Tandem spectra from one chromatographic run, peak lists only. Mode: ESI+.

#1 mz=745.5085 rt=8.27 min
mass  Abundance
184.0720  44
743.4765  29
745.5059  999

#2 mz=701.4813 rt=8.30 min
mass  Abundance
184.0719  23
261.0360  21
310.2831  21
400.2749  27
650.6441  30
675.3826  26
701.4795  999

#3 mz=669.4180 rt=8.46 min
mass  Abundance
144.0658  25
669.4175  999

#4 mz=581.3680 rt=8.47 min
mass  Abundance
298.2357  49
397.3676  63
578.3705  22
578.4185  26
578.8561  26
579.3459  26
581.3649  999

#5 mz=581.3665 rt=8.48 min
mass  Abundance
581.3667  999

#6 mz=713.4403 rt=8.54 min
mass  Abundance
144.0658  55
162.0754  146
261.0381  73
300.2765  48
414.3041  71
514.3449  88
709.9542  48
711.4363  171
711.5178  340
711.9344  139
713.4446  999

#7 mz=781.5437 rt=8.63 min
mass  Abundance
184.0734  61
233.1883  59
781.5466  999

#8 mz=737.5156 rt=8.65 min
mass  Abundance
117.0911  46
128.9521  53
177.1113  56
734.4551  116
735.4612  54
737.5152  999

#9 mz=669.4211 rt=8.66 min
mass  Abundance
80.9453  23
254.2100  74
277.2134  45
568.8470  50
581.3683  23
616.3477  23
667.4165  79
667.9208  105
669.4197  999

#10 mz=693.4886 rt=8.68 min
mass  Abundance
357.2777  27
690.4322  69
690.9257  57
691.4272  35
693.4918  999

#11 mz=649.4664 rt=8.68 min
mass  Abundance
209.1144  16
233.1900  19
254.2111  36
277.2131  19
298.2375  34
546.8419  22
547.3363  31
547.8311  14
645.9050  16
646.4004  90
646.9023  86
647.3958  34
647.4499  28
647.8957  17
649.4638  999

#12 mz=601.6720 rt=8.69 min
mass  Abundance
109.1006  532
164.0082  329
165.0947  337
233.1881  373
237.1475  999
242.8508  290
277.2151  308
298.2362  293
359.2054  539
414.2937  423
558.2892  304
599.3788  337
599.8794  319
601.6801  514

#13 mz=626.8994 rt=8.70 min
mass  Abundance
254.2101  52
298.2334  32
524.8208  59
525.3219  37
540.0013  31
623.0319  125
623.3954  37
623.8936  52
624.0331  366
624.3792  77
624.8859  70
625.0372  47
625.3912  960
626.8970  999

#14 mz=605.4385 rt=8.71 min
mass  Abundance
133.0880  15
233.1897  22
254.2099  37
277.2149  36
292.1850  16
294.1823  15
298.2389  70
339.2691  14
602.3739  58
602.8793  39
603.4337  16
605.4388  999

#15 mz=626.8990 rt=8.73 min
mass  Abundance
254.2122  54
298.2431  56
524.8262  64
525.3247  54
542.0145  32
623.0321  54
623.9014  60
624.0342  483
624.3823  110
624.8820  57
625.0328  40
625.3915  999
626.8987  893

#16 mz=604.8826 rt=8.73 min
mass  Abundance
89.0584  12
97.0663  14
233.1923  17
254.2131  25
255.2159  20
298.2391  25
299.2435  10
451.2353  10
478.2827  15
502.8107  57
503.3105  63
503.8121  11
594.3920  9
601.3360  11
601.3931  28
601.8746  23
602.3693  119
602.8697  53
603.3724  26
604.8845  999

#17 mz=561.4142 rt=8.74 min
mass  Abundance
89.0590  33
133.0847  34
233.1881  34
298.2377  39
503.2436  182
504.2385  57
531.2377  38
558.3451  49
559.1312  36
559.5168  53
561.4122  999

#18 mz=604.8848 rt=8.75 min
mass  Abundance
155.0695  13
254.2119  22
255.2164  13
287.1494  14
298.2404  19
478.7811  11
502.8065  82
503.3085  57
601.3694  17
601.8904  15
602.3727  34
602.8702  33
603.3698  34
604.8845  999

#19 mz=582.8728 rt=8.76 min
mass  Abundance
254.2123  39
298.2338  30
299.1377  77
480.7943  47
481.2981  71
580.3550  56
580.8590  56
581.3663  592
582.8710  999

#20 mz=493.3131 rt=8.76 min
mass  Abundance
128.9524  28
208.0417  71
209.0446  31
472.3224  372
473.3271  208
474.3300  71
493.3113  999

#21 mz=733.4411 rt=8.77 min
mass  Abundance
121.0676  40
133.0858  69
158.0834  42
177.1197  59
184.0726  40
233.1902  71
245.1544  69
304.1971  51
309.2592  102
337.2515  71
339.2672  106
340.2682  64
355.2110  49
355.2674  57
356.2639  47
357.2793  44
407.2029  43
414.3000  430
415.3021  134
430.2879  52
582.8574  64
730.9753  47
733.4384  999

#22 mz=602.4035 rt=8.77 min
mass  Abundance
109.1007  333
233.1914  230
254.2091  370
271.1523  238
277.2101  264
298.2370  479
451.2366  241
502.8100  999
503.3124  548

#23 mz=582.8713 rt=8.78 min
mass  Abundance
233.1923  12
254.2119  33
298.2349  16
299.1391  79
480.7970  78
481.2988  58
580.3549  28
580.8545  20
581.2887  13
581.3654  344
582.8708  999

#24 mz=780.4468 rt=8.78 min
mass  Abundance
89.0606  8
121.0649  11
133.0856  15
147.0794  21
165.0897  16
177.1104  11
233.1887  52
234.1924  10
259.2043  6
277.2157  53
278.2161  9
304.2319  5
357.2814  5
407.2076  13
451.2278  13
495.2544  8
625.3817  6
669.4177  24
713.4454  28
714.4496  10
739.4540  9
748.4625  26
748.9656  15
757.4689  39
758.4695  13
759.4847  8
777.4662  12
777.5303  36
777.9662  45
778.4675  37
778.5243  26
780.4474  999

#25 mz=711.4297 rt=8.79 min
mass  Abundance
89.0606  23
121.0674  29
124.0789  29
133.0857  38
148.0876  19
209.1174  20
233.1933  63
261.0380  22
277.2138  52
333.6930  19
399.2341  20
451.2416  19
666.6508  22
681.4163  20
681.9373  18
708.4550  22
708.7540  19
708.9557  26
709.4902  23
709.7395  22
709.8866  19
711.4301  999

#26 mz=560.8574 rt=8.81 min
mass  Abundance
90.9757  7
103.0559  7
121.0659  10
133.0818  7
165.0869  7
184.8907  10
227.1243  9
233.1933  14
234.1966  7
254.2121  32
255.2139  11
298.2321  16
361.2303  8
458.7831  77
459.2827  45
459.7962  12
495.2542  8
503.2503  14
531.2405  10
557.6534  7
558.3424  36
558.8460  27
559.3455  15
560.8593  999

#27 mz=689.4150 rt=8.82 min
mass  Abundance
147.0819  32
165.0896  38
233.1902  52
277.2164  63
357.2746  33
538.8481  45
659.4041  32
659.9083  28
686.9452  29
689.4155  999

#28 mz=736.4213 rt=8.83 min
mass  Abundance
89.0600  10
121.0646  15
133.0855  14
147.0805  15
149.0956  5
165.0883  15
177.1110  10
209.1167  7
211.1327  5
233.1892  53
234.1922  11
277.2143  50
278.2188  10
363.1794  5
407.2035  8
451.2331  7
495.2550  7
537.3461  8
538.3453  5
581.3693  10
625.3951  18
626.3987  6
645.3839  5
669.4205  48
670.4224  13
671.4228  5
695.4287  7
704.4310  19
704.9426  10
713.4464  40
714.4529  18
733.4413  13
733.4869  6
733.9443  20
734.4375  31
736.4202  999

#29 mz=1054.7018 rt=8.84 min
mass  Abundance
254.2094  36
255.2142  20
298.2369  14
1033.7213  13
1034.7219  17
1035.7300  7
1054.7007  999

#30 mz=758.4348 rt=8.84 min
mass  Abundance
89.0615  9
121.0649  21
133.0885  10
149.0953  8
165.0910  13
177.1106  11
184.0723  71
185.0784  9
199.0957  9
233.1906  37
234.1943  23
277.2167  34
278.2177  8
363.1850  10
407.2003  15
414.2966  9
437.2947  9
549.3058  10
581.3652  12
582.3646  9
625.3893  16
669.4214  22
704.4209  10
713.4454  45
714.4124  16
714.4482  20
714.9183  18
726.4400  44
726.9417  32
727.4423  17
727.9313  10
739.4739  8
755.5576  14
755.9408  21
756.4565  29
758.4349  999

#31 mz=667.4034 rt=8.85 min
mass  Abundance
133.0843  23
165.0903  18
184.8845  16
209.1130  16
233.1931  31
234.1973  15
277.2119  49
294.2087  14
333.1941  18
333.6999  14
524.5005  46
637.8934  20
665.4251  29
667.4026  999

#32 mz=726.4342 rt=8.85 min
mass  Abundance
121.0640  22
135.0804  25
147.0801  21
149.0970  26
165.0923  23
221.1367  16
227.1413  21
233.1899  89
234.1936  38
277.2166  48
278.2168  27
309.2574  58
337.2515  31
339.2648  28
355.2604  44
363.1790  18
364.1760  21
388.2074  16
407.2071  35
412.2883  37
414.3011  46
430.2846  31
451.2366  25
495.2590  35
645.3933  23
645.8934  26
669.4186  35
690.4163  18
713.4501  85
722.8919  44
723.4014  31
723.8920  19
723.9594  46
724.4402  47
726.4326  999

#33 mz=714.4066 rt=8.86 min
mass  Abundance
87.0447  8
121.0645  20
133.0853  7
147.0804  13
149.0949  6
165.0898  16
233.1893  43
234.1945  6
271.1505  7
277.2159  33
278.2185  10
363.1752  11
407.2030  10
414.3018  24
415.3029  11
451.2270  9
493.3156  7
495.2527  8
537.3394  12
563.3499  6
581.3682  14
582.3708  6
607.3906  9
625.3941  22
626.3984  8
651.4034  7
669.4196  35
670.4249  16
682.4216  17
682.9207  17
683.4233  12
695.4282  9
711.4316  11
711.9257  29
712.4233  18
714.4070  999

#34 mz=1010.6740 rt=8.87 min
mass  Abundance
254.2122  34
255.2139  17
298.2384  14
299.2401  7
989.6986  11
990.7007  11
1010.6752  999

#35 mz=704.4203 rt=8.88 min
mass  Abundance
89.0604  14
119.0822  12
121.0646  16
133.0834  29
147.0777  16
162.0750  11
165.0874  25
191.1066  24
233.1875  83
234.1929  12
261.0378  12
277.2190  60
363.1796  22
407.2023  41
451.2320  50
623.8745  16
667.8951  15
669.4169  30
700.8782  23
701.3795  25
701.9295  12
702.4422  35
704.4227  999

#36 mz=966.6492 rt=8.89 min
mass  Abundance
254.2104  34
255.2141  14
298.2380  13
299.2428  5
945.6692  14
946.6732  12
966.6483  999

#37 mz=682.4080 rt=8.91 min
mass  Abundance
121.0646  28
147.0806  27
149.0940  26
161.1198  13
165.0900  16
233.1902  39
234.1906  15
271.1560  13
277.2162  33
304.6937  13
363.1737  13
364.1763  15
451.2263  30
495.2602  18
607.4047  12
623.3849  14
625.3882  24
669.4213  60
679.3743  14
679.8617  12
680.4156  17
680.9073  21
682.4070  999

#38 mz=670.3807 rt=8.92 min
mass  Abundance
87.0443  5
121.0641  14
133.0875  6
135.0795  6
147.0796  18
165.0898  14
177.1246  5
233.1895  52
234.1916  9
259.2061  6
271.1504  8
277.2148  25
278.2166  6
363.1748  8
407.2051  12
449.2889  8
451.2283  9
493.3129  11
519.3338  8
537.3408  21
538.3493  7
563.3552  7
581.3612  25
582.3688  12
625.3894  42
626.3979  14
627.3999  5
638.3953  17
638.9056  15
639.4009  7
651.4075  6
667.4022  12
667.8989  16
668.4066  18
670.3813  999

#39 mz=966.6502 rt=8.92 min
mass  Abundance
254.2116  25
255.2135  15
298.2382  10
945.6635  12
946.6747  14
962.6329  5
966.6491  999

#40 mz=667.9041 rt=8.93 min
mass  Abundance
121.0645  276
133.0849  186
147.0791  184
149.0970  116
165.0888  218
177.1135  117
233.1903  999
234.1933  165
259.2055  112
271.1513  121
277.2147  602
278.2180  114
407.2061  194
431.2771  82
449.2840  93
451.2291  222
475.3008  131
493.3100  221
495.2550  117
524.5057  86
537.3411  205
563.3508  142
579.3521  85
581.3673  289
582.3701  142
607.3815  84
625.3915  730
626.4023  223
638.4013  392
638.8890  223
639.4039  149
651.4033  84
667.8981  207

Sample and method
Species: Homo sapiens
Instrument: maXis
Study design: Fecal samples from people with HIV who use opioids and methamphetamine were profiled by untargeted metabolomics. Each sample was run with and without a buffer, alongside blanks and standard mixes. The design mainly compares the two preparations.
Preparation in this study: Feces extracted in 50% MeOH with sulfamethazine, diluted 10x, C18 reversed-phase UHPLC on a Bruker maXis Impact QTOF.
Treatment: with buffer
Extract: 50% methanol
Clinical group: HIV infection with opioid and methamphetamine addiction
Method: C18 RP-UHPLC, Bruker maXis Impact
Material: feces
Data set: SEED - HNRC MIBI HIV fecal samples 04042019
